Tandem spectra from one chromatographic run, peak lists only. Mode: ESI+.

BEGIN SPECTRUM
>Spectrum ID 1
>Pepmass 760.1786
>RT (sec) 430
m/e,Relative
184.0731,1000
86.0963,25
184.0963,25
END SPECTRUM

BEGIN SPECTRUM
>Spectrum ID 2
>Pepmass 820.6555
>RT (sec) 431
m/e,Relative
762.6031,1000
184.0729,291
575.5043,23
761.5402,22
547.4750,21
END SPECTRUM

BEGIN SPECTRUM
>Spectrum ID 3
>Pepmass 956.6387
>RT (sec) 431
m/e,Relative
762.6039,1000
956.6324,234
184.0731,122
END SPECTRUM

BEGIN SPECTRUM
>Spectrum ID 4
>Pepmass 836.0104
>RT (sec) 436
m/e,Relative
776.5885,1000
184.0733,886
652.5989,627
562.4947,137
833.0419,134
185.0771,125
775.5758,117
576.5100,117
538.5010,113
832.9857,90
END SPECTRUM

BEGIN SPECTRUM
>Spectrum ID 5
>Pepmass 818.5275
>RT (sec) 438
m/e,Relative
758.5043,1000
715.4650,202
818.5352,193
759.5308,172
184.0744,148
445.2081,119
759.6236,86
506.2727,59
635.5290,46
758.5552,41
END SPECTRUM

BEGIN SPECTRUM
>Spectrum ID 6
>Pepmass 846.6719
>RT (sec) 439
m/e,Relative
788.6188,1000
184.0736,188
549.4886,180
547.4752,130
601.5206,120
575.5058,104
573.4900,98
829.7311,37
END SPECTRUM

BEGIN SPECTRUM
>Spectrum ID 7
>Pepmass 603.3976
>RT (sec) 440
m/e,Relative
279.1154,1000
107.1111,826
149.1361,731
END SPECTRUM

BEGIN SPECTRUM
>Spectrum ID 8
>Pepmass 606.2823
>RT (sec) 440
m/e,Relative
279.1153,1000
280.1190,809
336.1823,704
335.1789,590
272.2098,390
223.0522,381
271.2061,290
550.2590,273
224.0563,183
494.1953,164
END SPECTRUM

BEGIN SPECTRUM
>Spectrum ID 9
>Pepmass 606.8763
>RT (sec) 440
m/e,Relative
279.1166,1000
280.1196,849
336.1844,722
223.0517,464
335.1779,458
272.2111,386
224.0557,331
271.2090,248
550.2588,219
343.0863,188
END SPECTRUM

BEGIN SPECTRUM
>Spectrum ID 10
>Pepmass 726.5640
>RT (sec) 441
m/e,Relative
726.5632,1000
579.5383,219
708.5622,75
585.5333,34
683.5411,18
END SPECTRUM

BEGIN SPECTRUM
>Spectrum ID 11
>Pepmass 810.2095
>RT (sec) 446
m/e,Relative
616.1787,1000
810.2097,859
184.0732,34
557.1646,31
END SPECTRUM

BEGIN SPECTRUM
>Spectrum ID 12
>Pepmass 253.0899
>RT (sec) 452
m/e,Relative
195.0357,1000
116.9687,707
59.0641,407
253.0890,81
134.9791,46
152.9885,35
114.9523,31
END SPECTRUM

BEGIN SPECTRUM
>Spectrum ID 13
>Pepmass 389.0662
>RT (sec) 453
m/e,Relative
195.0363,1000
116.9684,319
371.0556,203
389.0659,56
134.9787,48
152.9896,26
END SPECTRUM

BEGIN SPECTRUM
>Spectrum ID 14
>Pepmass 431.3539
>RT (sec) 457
m/e,Relative
237.0831,1000
195.0356,658
116.9684,245
165.0888,157
166.0972,105
167.0688,63
164.1148,53
167.0946,52
179.0926,38
237.1230,32
END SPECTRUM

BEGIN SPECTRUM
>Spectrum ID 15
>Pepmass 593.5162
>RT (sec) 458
m/e,Relative
575.5077,1000
593.5231,805
313.2761,622
337.2718,562
575.5543,144
195.0377,96
263.2357,84
311.2539,30
257.2523,28
END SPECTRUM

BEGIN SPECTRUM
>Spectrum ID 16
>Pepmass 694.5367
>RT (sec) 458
m/e,Relative
579.5358,1000
694.5399,413
579.5662,220
663.4470,93
397.2950,54
676.5369,47
551.3651,43
END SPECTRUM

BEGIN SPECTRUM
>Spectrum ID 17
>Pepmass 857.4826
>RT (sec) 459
m/e,Relative
857.4852,1000
195.0364,710
184.0736,104
116.9686,57
END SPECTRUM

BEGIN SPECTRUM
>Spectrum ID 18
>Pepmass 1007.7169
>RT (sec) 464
m/e,Relative
813.6860,1000
1007.7172,256
184.0729,123
END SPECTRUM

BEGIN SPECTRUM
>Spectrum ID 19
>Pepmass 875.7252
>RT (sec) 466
m/e,Relative
602.5228,1000
576.5073,907
578.5236,753
575.5060,467
577.5198,461
601.5201,460
817.6539,197
858.7672,175
184.0730,86
604.5371,67
END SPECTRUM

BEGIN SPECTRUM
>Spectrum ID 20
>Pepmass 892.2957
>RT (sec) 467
m/e,Relative
892.2956,1000
355.0710,852
429.0930,366
815.2155,307
281.0517,285
862.1335,281
445.1286,262
371.1030,244
810.6375,184
576.4961,161
END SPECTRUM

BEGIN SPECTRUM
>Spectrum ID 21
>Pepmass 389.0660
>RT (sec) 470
m/e,Relative
195.0365,1000
116.9687,339
371.0558,176
389.0672,58
134.9795,47
END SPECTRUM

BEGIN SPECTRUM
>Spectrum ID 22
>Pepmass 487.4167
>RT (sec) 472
m/e,Relative
487.4214,1000
427.3601,681
165.0914,486
427.0092,446
445.3679,398
203.1067,302
177.0885,172
445.0251,134
324.9155,131
179.0704,110
END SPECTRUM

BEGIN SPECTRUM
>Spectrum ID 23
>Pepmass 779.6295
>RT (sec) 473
m/e,Relative
779.6290,1000
59.0658,76
762.6415,72
744.6307,70
313.2778,52
736.5358,38
736.5594,38
714.5774,37
601.5221,34
221.0536,31
END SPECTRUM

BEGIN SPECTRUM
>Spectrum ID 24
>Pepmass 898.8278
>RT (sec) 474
m/e,Relative
601.5197,1000
599.5031,629
881.7614,320
839.5981,55
600.5114,40
603.5347,40
339.2888,24
863.7502,22
263.2363,21
END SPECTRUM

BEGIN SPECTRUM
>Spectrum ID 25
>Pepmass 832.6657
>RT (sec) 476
m/e,Relative
832.6660,1000
773.5157,150
649.5210,128
184.0729,64
691.6069,24
472.3577,21
577.5324,18
771.0962,16
361.2776,14
559.3970,14
END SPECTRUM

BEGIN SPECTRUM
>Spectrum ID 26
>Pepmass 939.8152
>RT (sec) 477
m/e,Relative
939.8121,1000
603.5287,563
605.5464,159
601.5124,65
59.0640,57
339.2908,43
601.5354,43
839.6309,34
265.2514,29
602.5183,14
END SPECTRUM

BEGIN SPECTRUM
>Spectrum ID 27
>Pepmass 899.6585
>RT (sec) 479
m/e,Relative
899.6528,1000
602.5230,556
601.5211,353
600.5092,335
882.7643,244
599.5035,183
578.5214,23
542.3267,21
896.9213,20
601.4036,19
END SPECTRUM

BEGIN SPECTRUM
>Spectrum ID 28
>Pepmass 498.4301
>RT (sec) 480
m/e,Relative
498.4317,1000
165.0913,273
70.0685,113
463.3031,40
496.8543,21
119.0919,20
111.1219,20
END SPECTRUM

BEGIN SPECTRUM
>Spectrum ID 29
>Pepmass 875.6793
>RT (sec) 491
m/e,Relative
875.6872,1000
576.5068,832
602.5297,725
817.7124,689
578.5236,675
577.5212,425
837.6866,417
601.5207,380
575.5058,374
845.6690,196
END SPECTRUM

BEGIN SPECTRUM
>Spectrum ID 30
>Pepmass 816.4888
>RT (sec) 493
m/e,Relative
184.0737,1000
185.0764,122
798.6940,44
814.1098,36
125.0003,31
END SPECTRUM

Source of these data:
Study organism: Homo sapiens/Rattus norvegicus
Sample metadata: method: QTOF positive mode
Dataset: Metabolomics Workbench ST000661 - GNPS - CHOICE clinical weight loss study
